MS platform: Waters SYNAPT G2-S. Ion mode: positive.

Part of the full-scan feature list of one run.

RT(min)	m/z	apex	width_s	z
3.24	177.944	2.0e2	15	-
3.26	209.978	1.9e2	16	-
3.28	197.124	2.1e2	25	-
3.28	199.145	2.0e2	19	-
3.28	194.906	1.9e2	22	-
3.28	293.109	1.8e2	12	-
3.28	220.110	1.1e2	9	-
3.30	154.977	4.4e2	6	-
3.30	86.947	2.1e2	8	-
3.30	135.075	1.4e2	10	-
3.30	96.965	1.2e2	10	-
3.31	170.973	6.9e2	29	-
3.31	301.078	3.1e2	28	-
3.31	191.914	1.6e2	8	-
3.31	168.992	9.5e1	10	-
3.33	116.022	1.4e2	9	-
3.33	154.963	1.2e2	10	-
3.33	114.978	1.2e2	16	-
3.34	191.936	6.7e2	10	-
3.34	126.981	2.7e2	35	-
3.34	172.970	2.5e2	36	-
3.34	98.966	2.1e2	11	-
3.34	122.054	1.7e2	23	-
3.34	218.924	1.0e2	22	-
3.34	222.125	9.9e1	13	-
3.35	100.950	3.6e2	16	-
3.35	183.110	3.6e2	13	-
3.35	284.294	2.5e2	22	-
3.35	142.956	2.3e2	21	-
3.35	86.011	9.7e1	7	-
3.39	268.909	2.9e2	15	-
3.39	112.963	2.4e2	14	-
3.39	98.963	1.9e2	12	-
3.39	181.104	1.4e2	16	-
3.39	96.931	1.3e2	9	-
3.41	193.923	3.7e2	6	-
3.41	114.963	2.2e2	23	-
3.41	170.112	1.9e2	7	-
3.41	241.881	1.8e2	16	-
3.42	181.928	1.7e2	11	-
3.42	152.974	1.6e2	8	-
3.42	154.970	7.9e1	9	-
3.42	70.935	7.8e1	8	-
3.44	161.093	2.8e2	9	-
3.44	214.139	2.3e2	20	-
3.44	92.993	1.4e2	6	-
3.46	171.146	3.8e2	21	-
3.46	173.073	3.3e2	16	-
3.46	312.329	1.9e2	11	-
3.47	190.930	1.5e2	15	-
3.48	191.139	6.3e2	13	-
3.48	136.925	3.8e2	11	-
3.48	184.989	3.6e2	10	-
3.48	163.034	2.7e2	11	-
3.48	101.958	2.0e2	16	-
3.48	190.928	1.6e2	13	-
3.50	177.123	3.0e2	16	-
3.50	179.060	1.8e2	15	-
3.50	213.885	9.6e1	11	-
3.52	140.961	3.7e2	3	-
3.53	120.005	2.3e2	14	-
3.53	138.983	2.1e2	7	-
3.53	130.001	1.8e2	10	-
3.54	142.961	2.2e2	13	-
3.56	137.958	5.8e2	25	-
3.56	429.250	3.3e2	8	-
3.56	187.126	9.5e1	6	-
3.60	200.140	4.9e2	5	-
3.60	209.925	2.6e2	25	-
3.60	90.970	2.1e2	12	-
3.60	272.880	1.3e2	13	-
3.60	311.203	1.2e2	9	-
3.60	141.930	2.3e2	15	-
3.60	86.012	1.8e2	14	-
3.60	94.959	1.7e2	6	-
3.60	154.985	1.1e2	17	-
3.60	88.007	9.1e1	9	-
3.62	114.960	3.1e2	17	-
3.62	114.086	1.8e2	9	-
3.62	219.052	1.4e2	10	-
3.62	156.956	1.3e2	21	-
3.64	140.957	3.5e2	5	-
3.64	105.027	2.1e2	5	-
3.64	179.102	2.0e2	6	-
3.64	167.028	1.0e2	9	-
3.65	104.002	4.5e2	25	-
3.65	100.925	4.0e2	4	-
3.65	182.957	3.2e2	6	-
3.65	152.973	2.5e2	4	-
3.65	116.022	1.5e2	13	-
3.65	150.909	9.9e1	10	-
3.67	112.964	2.1e2	6	-
3.67	170.113	1.8e2	10	-
3.67	219.932	1.4e2	9	-
3.67	186.986	1.0e2	7	-
3.68	200.143	4.6e2	7	-
3.68	138.958	2.2e2	13	-
3.68	176.981	1.6e2	22	-
3.70	98.963	3.0e2	5	-
3.70	93.967	2.1e2	23	-
3.70	170.091	1.9e2	4	-
3.70	202.891	1.1e2	10	-
3.72	94.955	1.8e2	13	-
3.72	133.923	1.4e2	5	-
3.72	218.864	1.3e2	10	-
3.74	114.978	2.0e2	19	-
3.76	161.007	3.8e2	10	-
3.76	149.017	3.6e2	15	-
3.76	138.966	2.9e2	7	-
3.76	136.924	2.8e2	15	-
3.76	177.123	2.4e2	6	-
3.76	173.929	2.1e2	8	-
3.80	191.139	7.2e2	36	-
3.80	183.109	3.9e2	14	-
3.80	125.979	3.4e2	9	-
3.82	214.914	5.2e2	20	-
3.82	194.115	4.5e2	14	-
3.82	260.936	2.6e2	13	-
3.82	144.987	2.5e2	8	-
3.82	192.944	2.0e2	11	-
3.82	115.000	1.8e2	13	-
3.82	195.930	9.4e1	11	-
3.84	197.125	2.7e2	11	-
3.84	127.950	1.8e2	29	-
3.84	201.886	1.3e2	11	-
3.84	174.928	9.4e1	13	-
3.84	112.949	7.2e1	11	-
3.86	130.002	3.0e2	14	-
3.86	114.962	2.1e2	14	-
3.86	135.075	2.0e2	10	-
3.86	172.971	1.5e2	12	-
3.86	116.023	1.4e2	14	-
3.86	391.266	1.1e2	15	-
3.87	161.091	2.1e2	12	-
3.87	181.104	1.9e2	5	-
3.87	191.914	1.4e2	16	-
3.89	199.177	3.9e2	7	-
3.89	284.293	3.1e2	18	-
3.89	163.032	2.4e2	8	-
3.89	170.091	2.0e2	15	-
3.89	207.983	2.0e2	12	-
3.89	218.929	1.6e2	6	-
3.90	214.917	4.5e2	5	-
3.90	149.018	4.4e2	9	-
3.90	190.930	2.7e2	19	-
3.90	334.832	1.2e2	11	-
3.91	156.037	4.5e2	12	-
3.91	184.988	3.3e2	5	-
3.91	179.059	2.3e2	27	-
3.91	150.909	1.4e2	18	-
3.91	159.112	9.9e1	8	-
3.93	187.123	2.0e2	14	-
3.93	279.864	1.7e2	31	-
3.93	213.887	1.3e2	10	-
3.94	184.882	1.3e2	7	-
3.95	98.955	7.5e2	80	-
3.95	268.909	3.5e2	10	-
3.95	120.005	1.8e2	4	-
3.95	100.927	1.7e2	10	-
3.95	90.970	1.1e2	9	-
3.96	92.959	2.7e2	7	-
3.96	124.966	1.2e2	7	-
3.96	194.001	8.4e1	6	-
3.97	115.000	2.0e2	8	-
3.97	182.131	1.3e2	11	-
3.97	117.063	7.8e1	9	-
4.01	183.109	5.2e2	7	-
4.01	174.146	2.1e2	6	-
4.03	114.958	2.7e2	7	-
4.03	177.943	2.3e2	7	-
4.03	241.880	2.0e2	11	-
4.03	192.947	1.9e2	7	-
4.03	307.861	1.5e2	10	-
4.03	115.974	1.0e2	6	-
4.04	98.962	2.4e2	9	-
4.04	284.240	1.9e2	9	-
4.04	155.969	1.1e2	8	-
4.05	194.113	7.8e2	19	-
4.05	200.140	4.7e2	8	-
4.05	209.925	3.4e2	8	-
4.05	140.996	3.4e2	8	-
4.05	199.145	2.4e2	19	-
4.05	218.924	2.0e2	8	-
4.05	293.111	1.6e2	11	-
4.05	309.187	1.3e2	7	-
4.07	134.936	3.3e2	10	-
4.07	136.070	1.4e2	10	-
4.07	89.063	1.2e2	5	-
4.09	413.270	2.6e2	14	-
4.09	138.959	1.8e2	8	-
4.09	222.122	1.6e2	6	-
4.09	209.977	2.2e2	12	-
4.09	181.105	1.9e2	11	-
4.09	90.970	1.6e2	8	-
4.09	281.100	1.5e2	34	-
4.11	149.018	5.0e2	4	-
4.11	112.045	1.8e2	5	-
4.12	230.888	4.4e2	9	-
4.14	141.930	1.9e2	6	-
4.14	88.975	1.8e2	9	-
4.15	184.989	2.7e2	4	-
4.15	214.137	1.3e2	4	-
4.15	153.991	1.2e2	16	-
4.16	193.925	2.5e2	8	-
4.16	181.928	1.9e2	16	-
4.17	122.053	2.0e2	8	-
4.17	183.108	3.9e2	7	-
4.17	157.998	2.2e2	8	-
4.19	284.296	2.3e2	8	-
4.19	124.950	2.1e2	12	-
4.19	130.960	2.0e2	6	-
4.19	187.121	1.9e2	5	-
4.19	145.029	1.6e2	8	-
4.19	193.919	8.5e1	6	-
4.23	280.097	8.9e2	9	-
4.23	268.910	4.3e2	10	-
4.23	126.966	3.6e2	9	-
4.23	176.979	1.9e2	7	-
4.23	152.975	1.3e2	9	-
4.24	154.979	1.8e2	8	-
4.25	219.054	2.3e2	6	-
4.25	112.965	1.5e2	7	-
4.25	219.933	1.4e2	7	-
4.25	226.903	1.2e2	7	-
4.25	177.943	9.8e1	9	-
4.25	192.944	2.9e2	4	-
4.25	130.001	2.7e2	6	-
4.25	138.984	1.5e2	20	-
4.25	170.091	1.4e2	7	-
4.25	172.972	1.4e2	7	-
4.25	116.023	1.3e2	7	-
4.27	170.973	4.3e2	7	-
4.27	301.075	3.4e2	3	-
4.27	149.018	3.0e2	2	-
4.27	223.907	2.4e2	5	-
4.27	140.062	1.9e2	11	-
4.27	163.032	1.2e2	7	-
4.27	101.943	1.1e2	6	-
4.28	155.112	1.2e2	5	-
4.29	99.962	2.7e2	5	-
4.29	138.965	2.5e2	4	-
4.29	247.891	1.4e2	8	-
4.29	154.975	1.1e2	9	-
4.29	128.977	6.9e1	4	-
4.30	100.950	4.4e2	3	-
4.30	116.970	2.2e2	5	-
4.30	367.265	1.5e2	4	-
4.30	192.142	1.3e2	4	-
4.30	114.961	2.6e2	9	-
4.30	110.002	1.5e2	15	-
4.30	115.973	1.4e2	5	-
4.30	93.967	1.3e2	23	-
4.32	429.248	2.1e2	16	-
4.32	170.111	1.2e2	5	-
4.33	136.925	3.5e2	18	-
4.33	90.969	1.9e2	6	-
4.33	154.962	7.5e1	5	-
4.34	139.956	2.5e2	5	-
4.34	131.945	1.4e2	10	-
4.34	150.910	1.1e2	6	-
4.35	140.955	2.0e2	3	-
4.35	141.930	1.7e2	8	-
4.35	312.326	1.5e2	14	-
4.35	127.950	1.4e2	18	-
4.36	184.988	1.6e2	8	-
4.36	168.949	1.6e2	7	-
4.38	229.140	2.8e2	18	-
4.38	163.034	2.0e2	9	-
4.38	172.973	1.4e2	8	-
4.38	192.142	1.2e2	13	-
4.38	198.935	9.9e1	4	-
4.38	102.006	4.8e2	17	-
4.38	199.177	3.9e2	14	-
4.38	124.950	2.9e2	9	-
4.38	177.123	2.9e2	6	-
4.38	138.957	1.6e2	7	-
4.38	172.969	1.0e2	7	-
4.40	261.137	8.7e2	7	-
4.40	94.959	2.2e2	20	-
4.44	167.913	1.8e2	9	-
4.44	258.885	1.7e2	10	-
4.45	166.954	2.6e2	6	-
4.45	116.968	2.2e2	7	-
4.45	344.879	9.7e1	9	-
4.47	195.907	3.8e2	7	-
4.47	109.963	1.6e2	29	-
4.47	93.967	8.5e1	10	-
4.48	413.273	3.8e2	9	-
4.48	241.881	2.3e2	7	-
4.48	92.960	1.5e2	18	-
4.48	254.893	1.2e2	10	-
4.50	230.887	5.1e2	10	-
4.50	199.145	3.2e2	10	-
4.50	184.880	1.4e2	10	-
4.50	160.959	1.1e2	5	-
4.51	149.017	3.4e2	5	-
4.51	197.123	2.4e2	16	-
4.51	154.979	2.3e2	12	-
4.51	89.933	1.0e2	7	-
4.53	134.938	3.1e2	3	-
4.53	140.962	3.1e2	7	-
4.53	209.925	2.5e2	13	-
4.53	143.953	2.1e2	3	-
4.53	233.078	1.9e2	6	-
4.53	122.054	1.4e2	17	-
4.53	384.270	1.4e2	7	-
4.54	223.906	2.1e2	7	-
4.54	170.113	1.8e2	7	-
4.54	138.987	1.1e2	8	-
4.55	157.997	2.0e2	9	-
4.55	184.989	1.8e2	10	-
4.55	94.955	1.5e2	4	-
4.55	282.906	1.2e2	7	-
4.57	174.144	3.1e2	13	-
4.57	268.912	2.7e2	8	-
4.57	170.973	4.6e2	5	-
4.57	193.926	2.4e2	12	-
4.57	207.982	1.9e2	5	-
4.57	179.104	1.7e2	7	-
4.57	177.122	1.5e2	3	-
4.57	89.064	1.2e2	8	-
4.57	414.277	7.9e1	6	-
4.59	182.958	3.4e2	12	-
4.59	111.963	3.3e2	4	-
4.59	161.008	2.3e2	8	-
4.59	70.935	2.2e2	6	-
4.59	140.955	1.6e2	11	-
4.59	195.115	1.6e2	9	-
4.60	183.109	3.6e2	13	-
4.60	268.908	2.1e2	10	-
4.60	135.074	1.6e2	2	-
4.60	280.872	1.3e2	5	-
4.61	200.142	5.7e2	6	-
4.61	184.882	2.4e2	6	-
4.61	98.979	1.7e2	23	-
4.61	112.964	1.1e2	7	-
4.61	100.950	3.2e2	8	-
4.61	413.272	2.6e2	9	-
4.61	229.137	2.6e2	12	-
4.61	246.862	2.0e2	19	-
4.61	156.957	1.8e2	4	-
4.61	115.956	1.1e2	6	-
4.64	102.006	5.3e2	3	-
4.64	214.911	3.1e2	10	-
4.64	122.090	2.0e2	12	-
4.64	130.002	1.8e2	7	-
4.64	189.038	1.4e2	5	-
4.64	140.062	1.4e2	8	-
4.65	142.960	3.3e2	9	-
4.65	172.129	3.2e2	6	-
4.65	114.999	1.5e2	4	-
4.65	170.113	1.2e2	2	-
4.66	170.091	3.0e2	6	-
4.66	138.982	2.2e2	6	-
4.66	131.944	1.2e2	6	-
4.67	157.998	2.8e2	5	-
4.67	105.956	7.1e1	7	-
4.68	168.950	1.7e2	9	-
4.68	258.886	1.6e2	4	-
4.68	220.931	1.5e2	9	-
4.68	208.940	1.4e2	5	-
4.68	233.094	1.3e2	4	-
4.68	270.910	9.4e1	6	-
4.68	284.238	4.0e2	10	-
4.68	161.090	2.3e2	9	-
4.68	429.251	2.2e2	4	-
4.68	168.992	1.2e2	4	-
4.68	201.145	9.4e1	3	-
4.69	312.331	2.1e2	8	-
4.69	209.922	1.8e2	5	-
4.69	218.924	1.5e2	11	-
4.69	177.124	1.4e2	3	-
4.70	199.175	3.0e2	2	-
4.70	413.279	1.4e2	6	-
4.70	120.004	1.4e2	6	-
4.70	179.985	7.8e1	4	-
4.71	111.962	2.4e2	4	-
4.71	114.960	2.2e2	7	-
4.71	177.944	1.4e2	11	-
4.72	218.102	2.7e2	4	-
4.73	151.917	3.4e2	3	-
4.73	136.917	2.2e2	7	-
4.73	131.064	1.8e2	5	-
4.73	172.971	1.6e2	15	-
4.74	122.090	3.4e2	7	-
4.74	142.957	2.3e2	3	-
4.74	301.080	2.6e2	7	-
4.74	118.079	2.5e2	10	-
4.74	133.922	7.1e1	7	-
4.75	192.944	4.0e2	10	-
4.75	137.958	3.7e2	47	-
4.75	140.997	2.7e2	13	-
4.76	192.937	3.8e2	2	-
4.76	209.926	3.2e2	13	-
4.76	247.890	1.9e2	8	-
4.76	110.002	1.8e2	8	-
4.77	309.939	2.4e2	8	-
4.77	207.982	1.9e2	7	-
4.77	284.294	1.6e2	4	-
4.77	187.122	1.4e2	21	-
